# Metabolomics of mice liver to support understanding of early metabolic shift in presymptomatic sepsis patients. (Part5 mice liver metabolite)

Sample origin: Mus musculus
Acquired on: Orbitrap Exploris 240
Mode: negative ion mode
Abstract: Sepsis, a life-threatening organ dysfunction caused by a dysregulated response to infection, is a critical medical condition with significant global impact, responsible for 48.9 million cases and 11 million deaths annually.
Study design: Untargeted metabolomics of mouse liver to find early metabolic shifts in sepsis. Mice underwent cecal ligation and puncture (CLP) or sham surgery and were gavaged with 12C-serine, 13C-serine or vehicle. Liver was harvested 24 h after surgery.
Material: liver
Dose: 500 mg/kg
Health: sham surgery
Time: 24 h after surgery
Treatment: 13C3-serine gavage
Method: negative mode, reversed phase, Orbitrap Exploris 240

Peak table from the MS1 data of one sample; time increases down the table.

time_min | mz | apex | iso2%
1.15 | 129.936 | 2.1e5 | -
1.15 | 142.944 | 2.0e5 | -
1.15 | 177.913 | 1.9e5 | -
1.15 | 172.830 | 1.8e5 | -
1.15 | 103.004 | 1.3e5 | -
1.15 | 183.848 | 1.0e5 | -
1.15 | 221.926 | 9.1e4 | -
1.15 | 85.947 | 8.4e4 | -
1.15 | 133.014 | 8.3e4 | -
1.15 | 158.931 | 7.6e4 | -
1.15 | 144.952 | 7.2e4 | -
1.15 | 179.910 | 6.8e4 | -
1.15 | 390.870 | 4.0e4 | -
1.16 | 218.078 | 2.5e5 | -
1.16 | 168.836 | 1.8e5 | -
1.16 | 221.903 | 1.7e5 | -
1.16 | 233.971 | 1.6e5 | -
1.16 | 274.974 | 1.4e5 | -
1.16 | 391.902 | 9.1e4 | -
1.16 | 170.871 | 8.3e4 | -
1.16 | 126.881 | 8.0e4 | -
1.16 | 241.094 | 7.5e4 | -
1.16 | 223.900 | 6.6e4 | -
1.16 | 245.089 | 6.4e4 | -
1.16 | 174.829 | 6.3e4 | -
1.16 | 211.084 | 5.6e4 | -
1.18 | 558.065 | 2.5e5 | -
1.18 | 198.061 | 1.6e5 | -
1.18 | 189.858 | 1.6e5 | -
1.18 | 299.919 | 1.2e5 | -
1.18 | 201.052 | 1.0e5 | -
1.18 | 274.141 | 9.9e4 | -
1.18 | 289.974 | 9.0e4 | -
1.18 | 248.922 | 7.5e4 | -
1.19 | 127.051 | 2.3e5 | -
1.19 | 258.979 | 2.3e5 | -
1.19 | 225.099 | 1.6e5 | -
1.19 | 285.990 | 1.2e5 | -
1.19 | 576.076 | 7.8e4 | -
1.20 | 242.052 | 1.4e5 | -
1.20 | 163.025 | 1.3e5 | -
1.20 | 131.083 | 1.2e5 | -
1.20 | 217.976 | 9.1e4 | -
1.20 | 341.835 | 4.8e4 | -
1.21 | 124.991 | 2.8e5 | -
1.21 | 325.126 | 1.5e5 | -
1.21 | 296.038 | 1.3e5 | -
1.21 | 171.041 | 1.2e5 | -
1.21 | 255.110 | 7.6e4 | -
1.21 | 235.942 | 7.0e4 | -
1.21 | 318.015 | 5.9e4 | -
1.21 | 155.937 | 4.5e4 | -
1.22 | 182.066 | 2.6e5 | 27
1.22 | 382.104 | 2.6e5 | -
1.22 | 403.149 | 2.5e5 | -
1.22 | 246.073 | 2.5e5 | -
1.22 | 245.971 | 2.5e5 | -
1.22 | 286.974 | 2.5e5 | -
1.22 | 347.018 | 1.7e5 | -
1.22 | 291.049 | 1.7e5 | -
1.22 | 346.010 | 1.7e5 | -
1.22 | 323.979 | 1.6e5 | -
1.22 | 549.176 | 1.5e5 | -
1.22 | 75.009 | 1.3e5 | -
1.22 | 326.110 | 1.3e5 | -
1.22 | 379.021 | 1.2e5 | -
1.22 | 277.033 | 1.2e5 | -
1.22 | 205.035 | 1.2e5 | -
1.22 | 370.026 | 9.3e4 | -
1.22 | 228.072 | 7.5e4 | -
1.22 | 292.073 | 5.7e4 | -
1.22 | 201.981 | 4.4e4 | -
1.22 | 230.941 | 3.9e4 | -
1.23 | 126.905 | 2.4e5 | -
1.23 | 259.105 | 2.2e5 | -
1.23 | 300.040 | 2.2e5 | -
1.23 | 131.035 | 1.6e5 | -
1.23 | 273.979 | 1.6e5 | -
1.23 | 149.046 | 1.5e5 | -
1.23 | 275.125 | 1.2e5 | -
1.23 | 85.030 | 1.1e5 | -
1.23 | 135.030 | 8.7e4 | -
1.23 | 167.952 | 8.5e4 | -
1.23 | 92.035 | 6.9e4 | -
1.23 | 403.036 | 6.5e4 | -
1.23 | 343.995 | 5.8e4 | -
1.23 | 164.056 | 4.1e4 | -
1.23 | 314.984 | 3.9e4 | -
1.24 | 219.037 | 2.8e5 | -
1.24 | 316.017 | 2.2e5 | -
1.24 | 224.804 | 2.0e5 | -
1.24 | 339.838 | 1.5e5 | -
1.24 | 226.801 | 1.3e5 | -
1.24 | 217.048 | 8.3e4 | -
1.24 | 181.072 | 7.2e4 | -
1.24 | 267.030 | 6.8e4 | -
1.24 | 387.116 | 5.1e4 | -
1.24 | 158.939 | 4.4e4 | -
1.25 | 339.898 | 2.6e5 | -
1.25 | 341.895 | 2.0e5 | -
1.25 | 277.973 | 1.8e5 | -
1.25 | 162.983 | 1.5e5 | -
1.25 | 339.110 | 1.0e5 | -
1.25 | 412.031 | 9.3e4 | -
1.25 | 249.020 | 9.1e4 | -
1.25 | 260.137 | 8.4e4 | -
1.25 | 307.915 | 8.3e4 | -
1.25 | 343.891 | 7.9e4 | -
1.25 | 301.926 | 6.0e4 | -
1.25 | 237.883 | 5.4e4 | -
1.25 | 239.881 | 4.3e4 | -
1.26 | 209.067 | 2.7e5 | -
1.26 | 247.041 | 1.9e5 | -
1.26 | 151.061 | 1.8e5 | -
1.26 | 397.116 | 1.0e5 | -
1.26 | 187.038 | 6.9e4 | -
1.26 | 295.025 | 6.5e4 | -
1.26 | 247.057 | 5.0e4 | -
1.26 | 229.047 | 4.9e4 | -
1.26 | 268.948 | 4.1e4 | -
1.26 | 275.926 | 3.9e4 | -
1.28 | 323.060 | 2.4e5 | -
1.28 | 308.099 | 1.6e5 | -
1.28 | 159.870 | 1.6e5 | -
1.28 | 260.089 | 1.4e5 | -
1.28 | 194.103 | 1.2e5 | -
1.28 | 162.077 | 1.2e5 | -
1.28 | 178.880 | 8.0e4 | -
1.28 | 230.126 | 5.8e4 | -
1.28 | 239.949 | 5.1e4 | -
1.29 | 180.974 | 1.4e5 | -
1.29 | 313.950 | 1.2e5 | 37
1.30 | 207.837 | 2.6e5 | -
1.30 | 205.840 | 2.4e5 | -
1.30 | 164.039 | 1.7e5 | -
1.30 | 269.942 | 1.3e5 | -
1.30 | 161.850 | 9.1e4 | -
1.30 | 209.834 | 8.7e4 | -
1.30 | 297.955 | 7.5e4 | -
1.30 | 239.115 | 6.2e4 | -
1.30 | 174.088 | 5.8e4 | -
1.30 | 131.083 | 4.8e4 | -
1.30 | 187.874 | 4.5e4 | -
1.30 | 350.071 | 4.0e4 | -
1.30 | 165.844 | 3.7e4 | -
1.31 | 217.866 | 2.5e5 | -
1.31 | 195.811 | 2.3e5 | -
1.31 | 127.870 | 2.3e5 | -
1.31 | 333.932 | 2.0e5 | -
1.31 | 244.142 | 1.9e5 | -
1.31 | 219.846 | 1.3e5 | -
1.31 | 199.805 | 1.3e5 | -
1.31 | 255.822 | 1.3e5 | -
1.31 | 257.819 | 1.2e5 | -
1.31 | 335.929 | 1.2e5 | -
1.31 | 183.848 | 1.1e5 | -
1.31 | 163.847 | 1.0e5 | -
1.31 | 239.931 | 9.2e4 | -
1.31 | 277.905 | 8.3e4 | -
1.31 | 357.104 | 8.2e4 | -
1.31 | 221.843 | 8.2e4 | -
1.31 | 293.969 | 5.9e4 | -
1.31 | 293.013 | 5.8e4 | -
1.31 | 189.858 | 5.6e4 | -
1.31 | 343.960 | 5.2e4 | -
1.31 | 158.847 | 4.6e4 | -
1.31 | 265.015 | 4.4e4 | -
1.31 | 259.816 | 3.9e4 | -
1.31 | 275.002 | 3.8e4 | -
1.31 | 238.858 | 3.7e4 | -
1.32 | 247.963 | 1.4e5 | -
1.32 | 187.861 | 1.0e5 | -
1.32 | 185.845 | 7.1e4 | -
1.32 | 177.041 | 6.4e4 | -
1.33 | 308.971 | 2.7e5 | -
1.33 | 220.083 | 2.6e5 | -
1.33 | 216.099 | 2.1e5 | -
1.33 | 344.948 | 1.9e5 | -
1.33 | 274.918 | 1.6e5 | -
1.33 | 319.000 | 1.3e5 | -
1.33 | 346.945 | 1.3e5 | -
1.33 | 380.925 | 8.9e4 | -
1.33 | 266.088 | 8.9e4 | -
1.33 | 310.968 | 7.7e4 | -
1.33 | 271.915 | 6.4e4 | -
1.33 | 340.997 | 4.5e4 | -
1.33 | 276.916 | 4.3e4 | -
1.33 | 365.005 | 4.1e4 | -
1.33 | 247.987 | 4.0e4 | -
1.34 | 175.073 | 1.8e5 | -
1.34 | 283.939 | 1.6e5 | -
1.34 | 233.078 | 1.5e5 | -
1.34 | 313.881 | 9.9e4 | -
1.34 | 284.948 | 9.8e4 | -
1.34 | 382.922 | 8.0e4 | -
1.34 | 254.986 | 7.6e4 | -
1.34 | 172.830 | 6.9e4 | -
1.34 | 290.172 | 6.3e4 | -
1.34 | 230.151 | 4.6e4 | -
1.35 | 110.976 | 2.0e5 | -
1.35 | 152.002 | 1.9e5 | -
1.35 | 368.059 | 1.7e5 | -
1.35 | 272.054 | 8.2e4 | -
1.35 | 152.996 | 4.8e4 | -
1.37 | 235.963 | 1.6e5 | -
1.37 | 170.941 | 1.4e5 | -
1.37 | 227.004 | 1.4e5 | -
1.37 | 114.031 | 1.4e5 | -
1.37 | 207.009 | 1.3e5 | -
1.37 | 181.925 | 1.1e5 | -
1.37 | 254.935 | 1.1e5 | -
1.37 | 118.993 | 1.0e5 | -
1.37 | 97.004 | 8.9e4 | -
1.37 | 335.888 | 7.6e4 | -
1.37 | 256.933 | 7.6e4 | -
1.37 | 140.010 | 5.6e4 | -
1.37 | 274.152 | 5.5e4 | -
1.37 | 133.009 | 3.9e4 | -
1.38 | 190.077 | 2.6e5 | -
1.38 | 300.040 | 2.4e5 | -
1.38 | 161.004 | 1.5e5 | -
1.38 | 166.029 | 1.1e5 | -
1.38 | 249.079 | 6.4e4 | -
1.38 | 238.093 | 4.9e4 | -
1.39 | 152.120 | 1.8e5 | -
1.39 | 145.062 | 1.6e5 | -
1.39 | 105.019 | 1.3e5 | -
1.39 | 273.121 | 1.1e5 | -
1.39 | 349.868 | 9.8e4 | 13
1.39 | 246.955 | 4.9e4 | -
1.39 | 227.930 | 4.0e4 | -
1.39 | 200.933 | 3.8e4 | -
1.40 | 146.082 | 2.6e5 | -
1.40 | 126.881 | 1.7e5 | -
1.40 | 225.934 | 1.3e5 | -
1.40 | 136.910 | 1.3e5 | -
1.40 | 170.871 | 1.2e5 | -
1.40 | 246.110 | 1.1e5 | -
1.40 | 128.878 | 1.1e5 | -
1.40 | 558.065 | 1.1e5 | -
1.40 | 339.838 | 1.1e5 | -
1.40 | 172.868 | 1.0e5 | -
1.40 | 134.988 | 9.8e4 | -
1.40 | 341.836 | 4.0e4 | -
1.40 | 138.907 | 3.7e4 | -
1.41 | 261.073 | 2.1e5 | -
1.41 | 183.848 | 1.0e5 | -
1.41 | 256.955 | 9.7e4 | -
1.41 | 180.900 | 9.5e4 | -
1.41 | 187.861 | 9.2e4 | -
1.41 | 185.845 | 5.8e4 | -
1.41 | 189.858 | 5.4e4 | -
1.41 | 219.899 | 5.2e4 | -
1.42 | 170.833 | 1.1e5 | -
1.42 | 303.922 | 9.1e4 | -
1.42 | 172.830 | 7.3e4 | -
1.42 | 168.836 | 7.1e4 | -
1.42 | 511.793 | 5.5e4 | -
1.43 | 233.078 | 1.8e5 | -
1.43 | 219.846 | 1.7e5 | -
1.43 | 197.808 | 1.6e5 | -
1.43 | 161.850 | 1.5e5 | -
1.43 | 163.847 | 1.5e5 | -
1.43 | 209.834 | 1.3e5 | -
1.43 | 195.811 | 1.3e5 | -
1.43 | 219.863 | 1.2e5 | -
1.43 | 221.843 | 1.1e5 | -
1.43 | 255.822 | 1.1e5 | -
1.43 | 187.874 | 1.0e5 | -
1.43 | 257.819 | 9.6e4 | -
1.43 | 129.867 | 7.8e4 | -
1.43 | 199.805 | 7.4e4 | -
1.43 | 189.870 | 6.4e4 | -
1.43 | 465.787 | 5.6e4 | -
1.43 | 123.878 | 4.0e4 | -
1.45 | 343.995 | 1.1e5 | -
1.45 | 302.147 | 7.4e4 | -
1.45 | 387.115 | 6.6e4 | -
1.46 | 219.099 | 2.8e5 | -
1.46 | 203.067 | 2.1e5 | -
1.46 | 246.110 | 1.1e5 | -
1.46 | 185.947 | 8.6e4 | -
1.46 | 377.086 | 8.4e4 | -
1.46 | 455.102 | 5.9e4 | -
1.46 | 341.109 | 5.4e4 | -
1.46 | 141.936 | 4.7e4 | -
1.46 | 404.105 | 4.7e4 | -
1.46 | 285.940 | 3.8e4 | -
1.47 | 417.917 | 2.7e5 | -
1.47 | 283.078 | 2.6e5 | -
1.47 | 232.931 | 2.6e5 | -
1.47 | 259.986 | 2.5e5 | -
1.47 | 374.042 | 2.3e5 | -
1.47 | 142.051 | 1.9e5 | -
1.47 | 267.994 | 1.5e5 | -
1.47 | 214.989 | 1.4e5 | -
1.47 | 249.958 | 1.4e5 | -
1.47 | 220.083 | 1.3e5 | -
1.47 | 229.937 | 1.3e5 | -
1.47 | 175.942 | 1.1e5 | -
1.47 | 143.952 | 9.2e4 | -
1.47 | 258.979 | 9.0e4 | -
1.47 | 116.072 | 8.4e4 | -
1.47 | 157.931 | 8.1e4 | -
1.47 | 300.990 | 6.8e4 | -
1.47 | 266.088 | 5.7e4 | -
1.47 | 241.926 | 5.7e4 | -
1.47 | 186.934 | 5.4e4 | -
1.47 | 251.955 | 5.2e4 | -
1.47 | 189.940 | 4.3e4 | -
1.48 | 580.851 | 4.4e4 | -
1.49 | 275.907 | 2.8e5 | -
1.49 | 102.949 | 2.5e5 | -
1.49 | 247.963 | 1.4e5 | -
1.49 | 239.930 | 1.1e5 | -
1.49 | 230.022 | 5.5e4 | -
1.49 | 179.981 | 3.7e4 | -
1.50 | 365.005 | 1.7e5 | -
1.50 | 319.000 | 1.7e5 | -
1.50 | 308.971 | 1.5e5 | 35
1.50 | 380.924 | 1.0e5 | -
1.50 | 119.035 | 1.0e5 | -
1.50 | 382.921 | 8.9e4 | -
1.50 | 257.819 | 8.1e4 | -
1.50 | 336.052 | 4.1e4 | -
1.50 | 348.941 | 3.9e4 | -
1.52 | 163.847 | 1.9e5 | -
1.52 | 219.845 | 1.8e5 | -
1.52 | 161.850 | 1.8e5 | -
1.52 | 209.834 | 1.5e5 | -
1.52 | 229.874 | 1.4e5 | -
1.52 | 219.863 | 1.3e5 | -
1.52 | 123.902 | 1.2e5 | -
1.52 | 199.899 | 1.2e5 | -
1.52 | 238.875 | 1.1e5 | -
1.52 | 129.867 | 1.1e5 | -
1.52 | 153.913 | 9.3e4 | -
1.52 | 189.871 | 8.6e4 | -
1.52 | 173.926 | 8.4e4 | -
1.52 | 271.895 | 7.6e4 | -
1.52 | 213.873 | 7.3e4 | -
1.52 | 228.846 | 7.2e4 | -
1.52 | 148.879 | 7.1e4 | -
1.52 | 123.878 | 6.1e4 | -
1.52 | 133.907 | 6.1e4 | -
1.52 | 293.885 | 5.8e4 | -
1.52 | 165.844 | 5.8e4 | -
1.52 | 265.890 | 5.7e4 | -
1.52 | 248.904 | 5.7e4 | -
1.52 | 281.924 | 5.5e4 | -
1.52 | 119.908 | 5.4e4 | -
1.52 | 141.913 | 5.1e4 | -
1.52 | 169.907 | 4.3e4 | -
1.52 | 220.909 | 4.3e4 | -
1.52 | 145.881 | 3.8e4 | -
1.52 | 230.843 | 3.8e4 | -
1.52 | 240.872 | 3.6e4 | -
1.53 | 100.934 | 2.6e5 | -
1.53 | 129.936 | 2.2e5 | -
1.53 | 85.947 | 6.5e4 | -
1.54 | 116.929 | 2.7e5 | -
1.54 | 203.067 | 2.5e5 | -
1.54 | 177.903 | 2.3e5 | -
1.54 | 191.020 | 2.0e5 | -
1.54 | 233.930 | 1.9e5 | -
1.54 | 229.937 | 1.9e5 | -
1.54 | 216.099 | 1.7e5 | -
1.54 | 157.931 | 1.6e5 | -
1.54 | 175.942 | 1.5e5 | -
1.54 | 185.947 | 1.4e5 | -
1.54 | 533.106 | 1.2e5 | -
1.54 | 143.952 | 1.2e5 | -
1.54 | 185.057 | 9.5e4 | -
1.54 | 154.947 | 8.7e4 | -
1.54 | 141.936 | 7.8e4 | -
1.54 | 186.934 | 7.6e4 | -
1.54 | 142.051 | 7.4e4 | -
1.54 | 299.919 | 6.9e4 | -
1.54 | 189.940 | 6.7e4 | -
1.54 | 142.944 | 5.3e4 | -
1.54 | 229.987 | 3.9e4 | -
1.55 | 99.009 | 1.6e5 | -
1.55 | 254.015 | 1.1e5 | -
1.55 | 287.002 | 9.8e4 | -
1.55 | 129.019 | 7.9e4 | -
1.55 | 208.986 | 6.6e4 | -
1.55 | 128.035 | 5.3e4 | -
1.55 | 355.009 | 4.2e4 | -
1.56 | 102.949 | 2.9e5 | -
1.56 | 253.131 | 8.3e4 | -
1.56 | 315.885 | 8.0e4 | -
1.56 | 317.882 | 5.0e4 | -
1.56 | 279.908 | 4.7e4 | -
1.56 | 289.937 | 4.7e4 | -
1.56 | 606.075 | 3.9e4 | -
1.56 | 377.958 | 3.8e4 | -
1.59 | 257.879 | 1.7e5 | -
1.59 | 166.018 | 1.6e5 | -
1.59 | 259.876 | 1.2e5 | -
1.59 | 215.937 | 1.0e5 | -
